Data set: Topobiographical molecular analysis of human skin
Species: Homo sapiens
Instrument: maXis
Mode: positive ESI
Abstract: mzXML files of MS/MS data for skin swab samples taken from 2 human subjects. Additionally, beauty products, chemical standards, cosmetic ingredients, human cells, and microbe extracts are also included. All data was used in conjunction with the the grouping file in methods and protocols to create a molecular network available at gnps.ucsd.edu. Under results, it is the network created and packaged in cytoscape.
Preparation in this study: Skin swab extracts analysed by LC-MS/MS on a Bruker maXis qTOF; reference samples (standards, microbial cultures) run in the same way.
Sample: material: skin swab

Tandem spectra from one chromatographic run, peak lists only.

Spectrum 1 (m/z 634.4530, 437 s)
> 109.110 : 45
> 134.084 : 47
> 155.082 : 47
> 179.114 : 45
> 200.143 : 45
> 255.727 : 47
> 303.219 : 45
> 337.100 : 126
> 353.066 : 45
> 365.134 : 121
> 374.330 : 47
> 417.371 : 45
> 425.337 : 45
> 514.997 : 49
> 596.382 : 55
> 629.505 : 49
> 631.499 : 62
> 634.457 : 1000

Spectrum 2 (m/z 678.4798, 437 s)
> 337.104 : 590
> 338.108 : 123
> 339.103 : 41
> 365.135 : 1000
> 366.138 : 292
> 678.477 : 88

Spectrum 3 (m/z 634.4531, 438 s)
> 133.082 : 137
> 147.084 : 156
> 223.906 : 144
> 247.046 : 162
> 283.086 : 181
> 291.121 : 156
> 303.222 : 144
> 337.107 : 231
> 359.207 : 150
> 365.134 : 412
> 371.217 : 144
> 454.120 : 156
> 462.111 : 150
> 570.351 : 150
> 614.483 : 162
> 631.408 : 250
> 632.952 : 150
> 634.454 : 1000

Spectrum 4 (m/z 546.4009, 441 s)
> 122.104 : 97
> 231.118 : 112
> 253.215 : 116
> 257.243 : 116
> 261.106 : 102
> 268.873 : 97
> 301.021 : 102
> 337.106 : 417
> 348.211 : 112
> 369.228 : 102
> 442.845 : 116
> 461.971 : 107
> 484.091 : 112
> 508.382 : 112
> 534.387 : 112
> 543.461 : 175
> 544.715 : 126
> 546.403 : 1000

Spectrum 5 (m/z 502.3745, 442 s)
> 149.020 : 78
> 163.147 : 67
> 189.110 : 86
> 191.015 : 56
> 211.089 : 59
> 219.145 : 59
> 221.075 : 65
> 261.111 : 70
> 268.133 : 54
> 304.151 : 59
> 371.693 : 54
> 386.999 : 65
> 435.745 : 70
> 462.091 : 59
> 467.363 : 56
> 482.416 : 67
> 500.332 : 59
> 502.377 : 1000

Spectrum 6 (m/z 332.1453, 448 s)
> 105.033 : 304
> 141.163 : 49
> 149.059 : 1000
> 150.062 : 114
> 193.120 : 42
> 257.160 : 41

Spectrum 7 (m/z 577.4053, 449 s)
> 116.082 : 86
> 135.112 : 90
> 233.075 : 90
> 261.109 : 295
> 283.146 : 90
> 309.273 : 255
> 310.289 : 122
> 337.101 : 1000
> 338.109 : 259
> 365.136 : 680
> 366.141 : 166
> 469.979 : 94
> 501.386 : 97
> 503.280 : 94
> 568.870 : 94
> 572.886 : 94
> 575.840 : 90
> 577.410 : 543

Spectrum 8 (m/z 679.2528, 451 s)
> 337.103 : 506
> 338.106 : 98
> 365.135 : 1000
> 366.139 : 207
> 367.140 : 59

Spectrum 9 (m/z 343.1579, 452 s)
> 105.033 : 369
> 120.879 : 68
> 149.093 : 55
> 163.074 : 1000
> 164.077 : 180
> 165.080 : 76
> 239.169 : 63
> 253.253 : 52
> 265.179 : 57
> 301.069 : 55
> 309.207 : 46
> 323.691 : 71
> 325.181 : 71

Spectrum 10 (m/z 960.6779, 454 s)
> 107.085 : 96
> 121.065 : 86
> 139.078 : 86
> 165.128 : 86
> 189.127 : 89
> 229.141 : 89
> 261.138 : 89
> 309.278 : 775
> 309.328 : 86
> 310.279 : 314
> 311.288 : 186
> 365.132 : 86
> 439.963 : 89
> 577.434 : 93
> 581.253 : 93
> 650.761 : 107
> 684.394 : 96
> 960.684 : 1000

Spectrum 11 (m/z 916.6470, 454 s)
> 99.047 : 56
> 133.085 : 103
> 135.005 : 54
> 207.139 : 73
> 211.172 : 56
> 220.020 : 56
> 256.958 : 82
> 309.278 : 411
> 310.283 : 108
> 342.928 : 87
> 489.301 : 59
> 497.289 : 59
> 565.962 : 94
> 640.214 : 59
> 677.980 : 68
> 789.980 : 103
> 899.630 : 68
> 916.656 : 1000

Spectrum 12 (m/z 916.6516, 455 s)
> 175.087 : 50
> 177.121 : 49
> 194.111 : 44
> 205.135 : 52
> 225.169 : 49
> 268.224 : 44
> 309.279 : 605
> 310.282 : 89
> 321.924 : 54
> 337.104 : 50
> 420.345 : 52
> 565.969 : 57
> 643.342 : 52
> 677.990 : 118
> 789.991 : 49
> 899.632 : 87
> 900.632 : 45
> 916.656 : 1000

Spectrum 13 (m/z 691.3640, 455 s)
> 125.135 : 122
> 141.111 : 102
> 177.109 : 91
> 179.175 : 91
> 224.982 : 106
> 259.044 : 98
> 283.977 : 130
> 337.109 : 157
> 347.244 : 102
> 381.108 : 157
> 397.151 : 94
> 521.360 : 157
> 540.780 : 106
> 571.412 : 173
> 620.612 : 98
> 675.483 : 138
> 689.498 : 224
> 691.369 : 1000

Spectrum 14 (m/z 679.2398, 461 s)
> 337.212 : 562
> 338.215 : 75
> 365.251 : 1000
> 366.255 : 215
> 677.665 : 41

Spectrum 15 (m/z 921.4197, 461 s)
> 105.064 : 614
> 124.084 : 234
> 177.145 : 1000
> 257.045 : 228
> 260.017 : 241
> 322.029 : 248
> 345.245 : 255
> 412.072 : 310
> 544.138 : 255
> 545.413 : 331
> 546.125 : 248
> 566.139 : 324
> 599.468 : 448
> 678.190 : 752
> 790.236 : 538
> 791.253 : 241
> 799.636 : 338
> 918.774 : 476

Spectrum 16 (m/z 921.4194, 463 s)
> 229.926 : 232
> 232.932 : 197
> 299.917 : 204
> 321.925 : 275
> 323.208 : 190
> 323.265 : 183
> 359.957 : 282
> 365.136 : 380
> 411.950 : 190
> 543.964 : 246
> 545.952 : 253
> 565.956 : 451
> 566.958 : 380
> 675.978 : 253
> 677.979 : 578
> 789.995 : 507
> 918.587 : 190
> 921.422 : 1000

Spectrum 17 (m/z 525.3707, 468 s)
> 109.069 : 69
> 133.085 : 73
> 137.097 : 63
> 153.090 : 63
> 163.144 : 79
> 193.114 : 69
> 219.169 : 79
> 227.968 : 76
> 283.176 : 142
> 295.151 : 69
> 365.121 : 124
> 431.096 : 73
> 461.082 : 82
> 479.393 : 118
> 480.400 : 118
> 522.361 : 130
> 523.357 : 1000
> 525.369 : 299

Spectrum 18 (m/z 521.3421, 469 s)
> 155.055 : 79
> 171.098 : 104
> 205.103 : 86
> 227.125 : 543
> 228.133 : 155
> 245.137 : 371
> 246.144 : 126
> 283.173 : 83
> 313.272 : 687
> 314.275 : 281
> 315.283 : 86
> 367.232 : 86
> 483.368 : 1000
> 484.372 : 579
> 485.374 : 119
> 486.366 : 112
> 490.771 : 83
> 521.343 : 770

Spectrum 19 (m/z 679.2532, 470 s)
> 337.103 : 619
> 338.105 : 158
> 365.135 : 1000
> 366.139 : 340
> 367.141 : 57
> 367.240 : 42

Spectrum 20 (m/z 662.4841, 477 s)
> 107.052 : 130
> 116.079 : 130
> 121.100 : 164
> 144.064 : 266
> 179.151 : 136
> 194.108 : 141
> 239.132 : 141
> 272.700 : 158
> 321.277 : 141
> 325.195 : 271
> 355.228 : 136
> 365.130 : 271
> 376.244 : 141
> 405.398 : 141
> 440.388 : 181
> 490.300 : 164
> 659.473 : 203
> 662.486 : 1000

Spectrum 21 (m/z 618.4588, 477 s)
> 267.056 : 84
> 273.117 : 88
> 277.084 : 92
> 277.170 : 88
> 289.840 : 88
> 308.947 : 92
> 311.279 : 84
> 420.223 : 104
> 421.303 : 100
> 428.351 : 84
> 548.449 : 88
> 598.470 : 100
> 615.166 : 104
> 615.409 : 124
> 615.498 : 167
> 616.383 : 84
> 616.514 : 124
> 618.458 : 1000

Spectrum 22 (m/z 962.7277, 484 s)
> 173.155 : 72
> 233.099 : 66
> 282.144 : 66
> 289.234 : 69
> 291.213 : 78
> 314.863 : 69
> 394.359 : 69
> 438.371 : 75
> 444.357 : 81
> 493.360 : 72
> 504.306 : 75
> 585.358 : 72
> 639.385 : 88
> 943.555 : 69
> 945.708 : 78
> 947.700 : 81
> 959.637 : 106
> 962.735 : 1000

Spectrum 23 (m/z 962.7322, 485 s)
> 115.109 : 51
> 117.092 : 54
> 163.075 : 54
> 173.155 : 78
> 211.086 : 51
> 290.243 : 54
> 365.144 : 51
> 377.271 : 56
> 393.199 : 59
> 401.282 : 51
> 509.296 : 54
> 538.402 : 51
> 621.415 : 56
> 697.480 : 51
> 945.708 : 54
> 958.595 : 63
> 960.541 : 83
> 962.734 : 1000

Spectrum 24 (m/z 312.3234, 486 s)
> 105.034 : 128
> 127.117 : 84
> 148.857 : 62
> 149.059 : 469
> 179.140 : 78
> 179.177 : 78
> 183.097 : 59
> 191.136 : 69
> 195.109 : 72
> 266.144 : 72
> 309.786 : 41
> 310.129 : 112
> 312.324 : 1000

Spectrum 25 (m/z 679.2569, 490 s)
> 337.103 : 512
> 338.107 : 96
> 365.135 : 1000
> 366.134 : 198

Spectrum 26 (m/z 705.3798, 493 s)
> 105.032 : 56
> 163.076 : 51
> 266.836 : 41
> 365.135 : 1000
> 366.139 : 218
> 367.136 : 53
> 585.431 : 154
> 586.435 : 61
> 705.386 : 277

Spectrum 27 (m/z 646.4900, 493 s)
> 135.116 : 154
> 177.158 : 96
> 233.151 : 108
> 263.204 : 112
> 267.115 : 96
> 305.129 : 104
> 317.200 : 104
> 333.211 : 96
> 337.103 : 1000
> 357.277 : 92
> 365.132 : 183
> 383.323 : 96
> 425.390 : 100
> 482.304 : 108
> 551.322 : 92
> 599.420 : 92
> 617.788 : 100
> 630.508 : 104

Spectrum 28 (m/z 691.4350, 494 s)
> 109.096 : 253
> 111.082 : 152
> 125.095 : 191
> 227.127 : 534
> 291.216 : 236
> 397.223 : 668
> 398.221 : 225
> 400.240 : 174
> 415.232 : 393
> 416.230 : 219
> 483.367 : 646
> 484.372 : 214
> 653.469 : 382
> 654.472 : 264
> 671.473 : 180
> 689.457 : 337
> 689.496 : 264
> 691.440 : 1000

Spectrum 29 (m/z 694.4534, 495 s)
> 97.096 : 81
> 125.098 : 77
> 169.086 : 91
> 214.115 : 81
> 227.128 : 87
> 239.182 : 91
> 255.063 : 87
> 337.110 : 91
> 339.148 : 87
> 354.080 : 84
> 365.133 : 104
> 397.213 : 81
> 407.379 : 91
> 484.555 : 81
> 539.302 : 81
> 691.518 : 97
> 692.461 : 84
> 694.458 : 1000

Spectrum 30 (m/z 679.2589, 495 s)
> 283.263 : 41
> 337.105 : 505
> 338.106 : 260
> 365.135 : 1000
> 366.138 : 370
> 367.144 : 76
> 598.471 : 45

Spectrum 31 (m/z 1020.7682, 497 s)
> 115.113 : 48
> 173.152 : 152
> 195.112 : 34
> 231.193 : 67
> 295.055 : 37
> 347.288 : 51
> 405.227 : 40
> 419.249 : 34
> 435.367 : 56
> 463.362 : 34
> 465.335 : 34
> 519.355 : 37
> 539.339 : 35
> 596.182 : 34
> 866.542 : 43
> 953.640 : 37
> 1003.734 : 35
> 1020.778 : 1000

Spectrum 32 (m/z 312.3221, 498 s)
> 105.033 : 30
> 105.055 : 28
> 137.099 : 28
> 149.059 : 121
> 195.162 : 30
> 196.168 : 30
> 223.975 : 28
> 234.181 : 33
> 279.226 : 30
> 287.041 : 46
> 310.134 : 31
> 310.324 : 25
> 312.324 : 1000

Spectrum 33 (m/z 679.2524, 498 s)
> 337.103 : 584
> 338.109 : 109
> 339.107 : 53
> 365.135 : 1000
> 366.138 : 236

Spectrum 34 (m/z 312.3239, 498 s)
> 105.034 : 61
> 116.968 : 31
> 135.119 : 31
> 145.104 : 28
> 149.058 : 183
> 159.116 : 35
> 179.012 : 28
> 191.196 : 27
> 193.113 : 31
> 203.138 : 28
> 211.169 : 28
> 219.207 : 31
> 233.072 : 30
> 257.185 : 37
> 274.232 : 32
> 310.131 : 20
> 312.325 : 1000

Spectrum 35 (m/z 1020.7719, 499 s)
> 97.059 : 36
> 115.112 : 42
> 173.152 : 104
> 233.072 : 32
> 247.130 : 34
> 265.133 : 36
> 269.868 : 36
> 280.983 : 32
> 415.326 : 39
> 482.382 : 37
> 587.283 : 37
> 614.377 : 36
> 706.397 : 34
> 805.530 : 34
> 896.437 : 34
> 1003.777 : 71
> 1018.717 : 39
> 1020.777 : 1000

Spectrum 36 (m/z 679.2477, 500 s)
> 283.258 : 48
> 329.236 : 45
> 337.103 : 552
> 338.107 : 171
> 365.134 : 1000
> 366.136 : 236
> 367.143 : 106
> 677.445 : 50

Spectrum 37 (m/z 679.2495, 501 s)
> 283.252 : 45
> 337.104 : 485
> 338.103 : 127
> 365.135 : 1000
> 366.139 : 214

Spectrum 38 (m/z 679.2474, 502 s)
> 337.104 : 507
> 338.106 : 183
> 339.105 : 60
> 365.134 : 1000
> 366.138 : 259
> 367.138 : 59

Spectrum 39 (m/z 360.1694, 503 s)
> 105.033 : 397
> 106.036 : 46
> 163.074 : 1000
> 164.078 : 113

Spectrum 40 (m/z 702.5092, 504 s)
> 105.032 : 77
> 163.075 : 254
> 204.094 : 81
> 205.192 : 77
> 207.038 : 68
> 227.120 : 84
> 272.198 : 102
> 329.133 : 74
> 337.103 : 115
> 343.149 : 155
> 365.135 : 1000
> 400.231 : 71
> 411.235 : 87
> 566.934 : 74
> 668.474 : 81
> 682.606 : 81
> 700.511 : 118
> 701.008 : 81

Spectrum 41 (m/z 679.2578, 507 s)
> 243.099 : 49
> 337.104 : 659
> 338.106 : 94
> 365.135 : 1000
> 366.139 : 304
> 367.146 : 44

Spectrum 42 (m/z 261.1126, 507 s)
> 107.035 : 710
> 125.095 : 613
> 135.007 : 775
> 137.095 : 678
> 172.996 : 645
> 188.974 : 742
> 207.134 : 775
> 223.068 : 710
> 225.153 : 419
> 227.162 : 678
> 242.146 : 678
> 243.034 : 1000
> 259.149 : 645

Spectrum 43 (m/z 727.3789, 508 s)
> 105.029 : 69
> 112.083 : 73
> 125.090 : 76
> 214.159 : 73
> 261.147 : 92
> 265.156 : 79
> 290.734 : 79
> 336.663 : 73
> 337.103 : 1000
> 338.109 : 168
> 377.178 : 73
> 381.115 : 76
> 413.259 : 79
> 430.956 : 106
> 510.414 : 73
> 559.418 : 76
> 644.457 : 73
> 715.537 : 89

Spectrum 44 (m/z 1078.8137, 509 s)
> 115.112 : 69
> 126.102 : 77
> 145.061 : 69
> 185.895 : 61
> 227.125 : 63
> 231.202 : 69
> 247.171 : 61
> 283.207 : 63
> 305.230 : 83
> 347.272 : 72
> 369.182 : 66
> 437.889 : 61
> 487.382 : 69
> 553.747 : 63
> 676.450 : 61
> 1000.979 : 63
> 1056.871 : 61
> 1078.823 : 1000

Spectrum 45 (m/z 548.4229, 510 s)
> 115.112 : 222
> 173.151 : 306
> 174.159 : 81
> 231.195 : 107
> 270.222 : 93
> 272.195 : 93
> 298.745 : 99
> 301.718 : 105
> 327.772 : 119
> 328.255 : 107
> 337.101 : 226
> 359.247 : 87
> 539.912 : 728
> 540.412 : 490
> 542.387 : 254
> 542.891 : 224
> 543.387 : 81
> 548.425 : 1000

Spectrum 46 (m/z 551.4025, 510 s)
> 115.110 : 285
> 117.089 : 157
> 173.153 : 416
> 174.157 : 172
> 231.194 : 164
> 240.244 : 150
> 269.718 : 208
> 298.739 : 223
> 301.221 : 161
> 337.105 : 237
> 539.909 : 445
> 540.413 : 409
> 542.391 : 496
> 542.892 : 285
> 548.427 : 887
> 548.925 : 1000
> 549.426 : 329
> 551.408 : 960

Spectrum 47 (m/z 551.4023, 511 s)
> 115.110 : 189
> 173.153 : 347
> 175.129 : 248
> 234.178 : 149
> 243.173 : 142
> 269.720 : 149
> 298.739 : 139
> 445.314 : 133
> 539.913 : 755
> 540.413 : 387
> 540.914 : 409
> 542.387 : 607
> 542.891 : 220
> 543.391 : 176
> 548.427 : 610
> 548.926 : 1000
> 549.430 : 554
> 551.403 : 981

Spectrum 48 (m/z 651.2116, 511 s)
> 233.169 : 43
> 261.115 : 57
> 309.163 : 57
> 337.103 : 1000
> 338.105 : 242
> 365.127 : 102

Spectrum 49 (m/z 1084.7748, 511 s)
> 115.113 : 86
> 173.156 : 67
> 175.160 : 73
> 193.112 : 86
> 199.120 : 73
> 258.132 : 96
> 267.037 : 77
> 283.262 : 80
> 333.210 : 67
> 353.073 : 93
> 524.432 : 70
> 553.901 : 73
> 565.968 : 80
> 1065.327 : 73
> 1079.827 : 109
> 1080.820 : 192
> 1081.902 : 77
> 1084.776 : 1000

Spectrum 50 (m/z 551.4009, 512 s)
> 115.111 : 154
> 173.153 : 463
> 231.194 : 337
> 233.176 : 214
> 251.181 : 193
> 269.718 : 235
> 289.237 : 147
> 539.917 : 523
> 540.417 : 568
> 540.919 : 477
> 541.421 : 235
> 542.395 : 403
> 542.890 : 372
> 548.420 : 480
> 548.929 : 898
> 549.427 : 589
> 549.899 : 186
> 551.405 : 1000

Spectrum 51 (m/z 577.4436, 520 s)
> 173.154 : 88
> 214.155 : 80
> 261.109 : 162
> 267.157 : 92
> 270.211 : 111
> 289.235 : 82
> 337.104 : 482
> 338.107 : 271
> 365.134 : 375
> 366.142 : 75
> 568.935 : 446
> 569.432 : 256
> 569.941 : 197
> 570.430 : 90
> 571.407 : 115
> 571.908 : 141
> 575.425 : 107
> 577.446 : 1000

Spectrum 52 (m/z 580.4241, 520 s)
> 115.109 : 151
> 117.093 : 171
> 173.152 : 270
> 175.132 : 163
> 243.177 : 171
> 267.156 : 476
> 269.716 : 167
> 337.106 : 222
> 365.132 : 155
> 568.927 : 532
> 569.437 : 401
> 569.935 : 218
> 570.956 : 111
> 571.410 : 417
> 577.447 : 560
> 577.951 : 719
> 578.448 : 452
> 580.425 : 1000

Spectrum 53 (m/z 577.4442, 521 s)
> 115.111 : 82
> 117.089 : 62
> 173.153 : 121
> 231.196 : 121
> 233.178 : 66
> 261.108 : 237
> 262.112 : 94
> 272.197 : 77
> 298.737 : 59
> 327.760 : 60
> 337.104 : 307
> 338.104 : 82
> 365.133 : 168
> 568.934 : 493
> 569.436 : 294
> 569.937 : 126
> 571.408 : 94
> 577.447 : 1000

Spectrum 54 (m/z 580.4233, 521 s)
> 115.112 : 123
> 173.151 : 177
> 233.179 : 106
> 265.146 : 102
> 267.156 : 115
> 269.720 : 102
> 270.221 : 104
> 365.133 : 96
> 389.247 : 121
> 568.938 : 263
> 569.435 : 329
> 569.937 : 183
> 571.412 : 248
> 572.409 : 100
> 577.449 : 673
> 577.948 : 435
> 578.450 : 329
> 580.426 : 1000

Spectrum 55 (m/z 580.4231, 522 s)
> 115.112 : 102
> 173.154 : 240
> 214.153 : 88
> 231.193 : 124
> 232.204 : 92
> 233.175 : 75
> 267.153 : 153
> 272.195 : 98
> 568.932 : 417
> 569.433 : 523
> 569.936 : 135
> 570.430 : 98
> 571.412 : 249
> 572.414 : 89
> 577.449 : 948
> 577.951 : 975
> 578.449 : 387
> 580.425 : 1000

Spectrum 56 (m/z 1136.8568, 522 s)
> 115.113 : 55
> 117.091 : 71
> 121.096 : 50
> 138.137 : 50
> 173.150 : 55
> 205.076 : 55
> 209.086 : 55
> 261.182 : 53
> 341.014 : 50
> 362.913 : 55
> 365.138 : 106
> 443.355 : 53
> 555.184 : 81
> 581.492 : 55
> 728.438 : 53
> 1068.900 : 58
> 1134.737 : 68
> 1136.862 : 1000

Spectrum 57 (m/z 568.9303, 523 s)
> 115.111 : 217
> 117.091 : 278
> 173.152 : 361
> 174.160 : 228
> 175.131 : 167
> 231.195 : 308
> 233.170 : 228
> 251.127 : 137
> 269.717 : 240
> 289.240 : 198
> 298.736 : 300
> 302.240 : 145
> 327.752 : 205
> 337.097 : 118
> 347.273 : 141
> 405.323 : 190
> 552.496 : 247
> 568.933 : 1000

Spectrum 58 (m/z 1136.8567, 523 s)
> 115.110 : 134
> 141.102 : 52
> 173.143 : 52
> 197.111 : 65
> 231.197 : 65
> 231.941 : 62
> 250.212 : 57
> 335.177 : 60
> 337.097 : 127
> 365.138 : 82
> 518.966 : 62
> 540.332 : 62
> 562.168 : 62
> 603.340 : 55
> 881.631 : 57
> 1074.394 : 55
> 1089.605 : 60
> 1136.860 : 1000

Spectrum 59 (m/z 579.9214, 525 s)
> 115.110 : 193
> 117.092 : 117
> 173.154 : 157
> 214.154 : 109
> 233.179 : 117
> 267.155 : 213
> 272.195 : 127
> 295.228 : 137
> 337.110 : 145
> 338.102 : 132
> 367.141 : 132
> 568.933 : 508
> 569.437 : 536
> 571.408 : 185
> 577.396 : 140
> 577.447 : 817
> 577.948 : 541
> 579.925 : 1000

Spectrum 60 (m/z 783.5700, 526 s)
> 115.108 : 241
> 117.096 : 150
> 173.153 : 124
> 233.172 : 154
> 295.230 : 94
> 337.099 : 237
> 355.262 : 105
> 357.208 : 113
> 365.136 : 485
> 366.137 : 226
> 367.140 : 128
> 465.346 : 150
> 731.514 : 102
> 780.036 : 109
> 780.600 : 545
> 781.097 : 842
> 781.591 : 1000
> 783.577 : 481
